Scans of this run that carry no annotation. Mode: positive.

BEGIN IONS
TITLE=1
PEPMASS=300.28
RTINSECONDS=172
134.12 25
139.08 18
140.14 77
141.15 17
166.53 17
171.13 19
207.67 22
223.95 17
230.70 23
233.16 27
236.17 21
240.99 17
252.66 21
260.63 24
260.69 18
264.24 38
276.25 18
277.90 20
291.76 30
300.28 999
300.40 23
300.58 18
END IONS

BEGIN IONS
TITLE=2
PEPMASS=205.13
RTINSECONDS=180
46.81 27
47.88 39
56.91 39
84.96 31
97.63 28
101.95 28
158.06 32
159.59 28
162.97 53
171.58 32
174.49 33
178.12 498
179.12 101
179.14 29
179.43 34
180.07 28
180.99 35
184.00 28
196.13 34
204.98 35
205.13 999
205.18 39
END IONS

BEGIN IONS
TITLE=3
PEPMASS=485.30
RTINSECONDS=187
107.97 226
227.14 256
244.14 203
302.87 226
319.25 215
331.02 343
338.25 256
364.90 215
409.10 261
410.35 250
413.27 389
414.27 186
423.20 221
431.29 256
443.55 209
446.97 203
448.31 296
466.31 209
470.29 999
471.28 174
476.30 296
485.29 494
END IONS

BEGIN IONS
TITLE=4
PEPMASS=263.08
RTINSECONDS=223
126.62 67
132.05 51
148.99 55
179.97 72
180.08 58
190.07 64
196.90 60
197.97 51
209.07 90
209.93 80
217.08 94
219.09 123
227.03 63
234.08 73
235.08 83
238.04 52
261.10 87
261.13 168
261.18 102
263.08 999
263.12 298
263.17 72
END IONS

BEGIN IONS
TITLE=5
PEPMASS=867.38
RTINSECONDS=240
132.99 44
362.88 45
414.03 45
437.20 35
442.95 46
453.17 999
454.17 357
455.16 198
456.17 91
553.80 46
553.84 53
580.75 64
635.88 46
750.78 47
753.02 50
771.04 52
787.64 52
END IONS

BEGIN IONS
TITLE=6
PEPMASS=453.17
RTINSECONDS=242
242.21 21
289.22 19
292.89 20
302.53 25
313.18 23
318.86 21
341.24 19
358.84 19
369.43 23
373.26 21
375.18 22
453.17 999
END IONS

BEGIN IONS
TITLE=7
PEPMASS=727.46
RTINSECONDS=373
158.97 61
226.95 71
301.21 63
390.00 60
572.74 66
604.23 74
615.06 69
630.78 69
654.19 68
665.30 93
671.79 84
723.85 66
727.14 55
727.46 999
727.54 60
END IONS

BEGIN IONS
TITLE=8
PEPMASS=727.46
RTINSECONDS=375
216.92 71
226.95 138
290.13 61
295.12 66
418.14 83
420.22 59
468.83 62
537.73 83
585.26 74
627.75 76
628.67 64
659.74 59
674.79 67
727.39 59
727.45 999
END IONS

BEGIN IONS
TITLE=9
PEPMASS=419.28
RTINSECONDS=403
156.07 29
158.96 23
168.11 26
168.99 23
171.06 18
250.90 21
286.89 20
311.18 24
320.95 23
340.91 27
346.01 22
350.89 26
362.07 26
376.91 20
418.97 23
419.18 321
419.28 999
419.59 16
END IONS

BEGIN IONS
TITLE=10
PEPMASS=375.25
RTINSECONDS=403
184.98 90
231.75 81
242.72 113
264.09 108
316.20 81
375.16 54
375.25 999
375.55 79
END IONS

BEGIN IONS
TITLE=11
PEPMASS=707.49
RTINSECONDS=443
158.96 78
226.95 97
263.11 49
322.88 61
327.21 41
350.18 56
353.30 45
356.92 42
362.92 59
414.83 43
415.10 51
456.05 57
526.83 43
552.80 44
571.89 48
575.12 46
625.40 42
626.26 42
640.83 62
669.49 42
707.13 46
707.49 999
END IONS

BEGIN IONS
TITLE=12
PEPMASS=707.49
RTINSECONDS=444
158.97 49
226.95 86
243.95 45
323.89 46
329.85 50
361.19 38
372.17 46
404.91 39
444.80 38
501.94 42
524.78 37
601.14 45
630.77 48
641.90 51
654.46 38
657.47 50
690.17 44
700.49 39
705.41 35
705.48 38
707.49 999
END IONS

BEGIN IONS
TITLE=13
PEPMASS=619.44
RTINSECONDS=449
158.97 103
195.00 52
226.95 46
243.94 55
320.29 47
336.93 40
402.72 48
405.20 51
433.75 66
551.86 53
617.42 39
619.44 999
619.54 61
END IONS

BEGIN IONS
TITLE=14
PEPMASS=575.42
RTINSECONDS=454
188.10 20
226.95 43
235.13 16
262.07 17
263.13 17
265.16 16
371.15 20
381.33 22
408.60 20
416.24 17
442.87 22
443.91 20
506.93 18
507.14 18
517.67 19
534.07 22
552.32 17
566.76 20
570.09 21
573.39 28
575.41 999
575.78 18
END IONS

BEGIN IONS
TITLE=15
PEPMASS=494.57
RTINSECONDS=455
125.13 88
226.95 66
233.13 68
235.14 63
242.29 68
243.29 97
270.32 75
288.92 71
295.33 80
362.92 54
387.09 64
491.14 70
491.30 82
494.35 64
494.57 999
END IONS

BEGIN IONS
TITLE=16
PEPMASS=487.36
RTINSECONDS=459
162.93 19
226.96 37
249.15 26
284.91 20
299.13 18
311.28 19
376.88 25
383.93 23
416.08 22
453.79 27
482.10 20
483.92 19
484.77 23
485.11 278
485.34 28
487.12 43
487.22 17
487.36 999
487.45 14
END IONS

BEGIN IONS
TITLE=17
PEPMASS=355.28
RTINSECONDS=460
100.07 65
101.04 63
178.99 63
200.86 49
243.95 49
289.18 55
295.28 114
296.27 49
298.30 60
310.35 52
313.28 56
324.36 56
331.30 48
332.20 56
338.34 83
353.20 52
353.27 46
355.28 999
355.37 42
END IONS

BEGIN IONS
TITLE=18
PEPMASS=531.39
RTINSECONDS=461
142.09 61
226.94 51
227.96 57
243.94 59
264.93 52
278.18 53
319.19 46
349.03 57
362.94 56
419.85 70
443.32 51
485.26 55
512.81 61
531.38 999
531.54 52
END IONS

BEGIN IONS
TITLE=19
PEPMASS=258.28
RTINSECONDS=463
99.98 51
102.09 59
116.11 55
178.99 37
188.98 58
214.12 51
256.26 999
256.30 124
258.28 885
258.34 55
END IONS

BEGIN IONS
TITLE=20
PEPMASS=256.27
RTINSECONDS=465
69.51 33
102.09 29
114.09 48
131.17 33
144.14 41
158.16 36
170.11 33
175.60 39
176.48 34
179.10 40
187.98 38
189.16 33
207.02 46
231.06 35
234.06 33
246.30 33
256.06 56
256.26 999
256.50 26
END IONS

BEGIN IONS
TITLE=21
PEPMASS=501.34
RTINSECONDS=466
158.96 146
226.95 265
227.96 52
230.96 57
235.14 69
285.92 72
294.94 62
347.61 50
362.93 132
467.29 55
498.80 37
501.22 52
501.28 52
501.34 999
501.52 57
END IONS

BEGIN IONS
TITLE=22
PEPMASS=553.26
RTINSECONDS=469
88.74 38
210.12 27
226.95 32
231.85 34
280.89 27
294.94 35
352.90 19
403.20 25
419.18 43
420.18 27
453.18 24
521.33 29
534.56 22
542.04 25
550.63 71
550.70 27
552.94 28
553.19 25
553.25 999
END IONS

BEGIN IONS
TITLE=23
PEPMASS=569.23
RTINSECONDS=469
158.96 106
226.95 97
227.96 49
252.87 51
254.98 52
261.22 53
294.94 95
299.32 61
362.93 70
386.83 51
409.26 45
430.92 40
440.85 48
455.07 54
498.90 53
501.34 47
533.83 62
569.23 999
END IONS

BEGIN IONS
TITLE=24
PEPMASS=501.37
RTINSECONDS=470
158.97 84
165.09 42
226.95 212
228.95 23
252.87 65
278.31 39
289.16 42
294.94 27
329.26 48
332.97 41
362.92 53
368.04 35
395.22 38
436.86 34
498.59 49
498.83 33
499.33 60
501.37 999
501.53 31
END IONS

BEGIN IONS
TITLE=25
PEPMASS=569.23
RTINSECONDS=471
90.98 44
158.96 81
218.92 39
226.95 295
236.13 40
294.94 38
298.98 73
301.18 44
304.26 39
362.93 88
363.93 36
364.93 39
395.19 42
402.23 52
430.91 94
499.79 42
501.37 38
533.83 52
567.18 36
567.22 37
567.43 36
569.23 999
END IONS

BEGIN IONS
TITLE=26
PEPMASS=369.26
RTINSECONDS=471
239.56 94
298.31 83
301.16 101
350.27 83
367.24 92
369.18 92
369.26 999
369.29 640
369.35 90
END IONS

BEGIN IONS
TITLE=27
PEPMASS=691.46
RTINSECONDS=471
126.09 49
158.96 45
226.95 98
269.96 52
282.89 54
317.17 52
363.19 45
418.96 47
420.89 44
448.32 49
477.32 50
485.94 61
488.68 65
505.96 49
555.28 45
645.45 47
653.31 47
675.47 58
689.35 56
691.46 999
691.56 45
691.85 55
END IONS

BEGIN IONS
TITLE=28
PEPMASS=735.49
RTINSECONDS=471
151.11 78
158.96 66
184.88 85
226.95 139
258.91 76
265.10 67
266.48 80
287.20 74
362.93 95
382.79 62
553.24 42
646.40 73
715.69 67
732.44 80
732.53 87
735.40 76
735.49 999
END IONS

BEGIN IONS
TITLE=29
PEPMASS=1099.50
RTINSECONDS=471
158.96 78
202.33 102
226.95 200
294.93 74
362.92 162
369.24 126
420.89 100
430.89 78
553.25 104
567.96 86
569.23 999
570.23 410
571.22 336
572.22 52
573.22 76
608.79 74
760.82 76
761.84 72
784.31 72
824.77 80
1015.28 104
1020.47 114
END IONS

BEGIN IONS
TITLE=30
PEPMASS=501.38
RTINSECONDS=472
48.48 14
86.05 15
105.93 14
113.06 14
124.08 19
184.88 16
186.03 18
226.95 103
228.96 22
250.16 15
294.94 33
296.99 13
320.87 18
336.72 13
362.92 67
430.91 17
461.26 13
498.30 28
499.24 18
499.27 15
501.38 999
501.54 15
END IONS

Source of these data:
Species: Cyanobacteria
Instrument: maXis
Preparation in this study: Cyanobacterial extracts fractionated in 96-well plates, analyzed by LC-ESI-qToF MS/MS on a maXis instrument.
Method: LC-ESI-qToF MS/MS, maXis
Project: Cyanobacteria
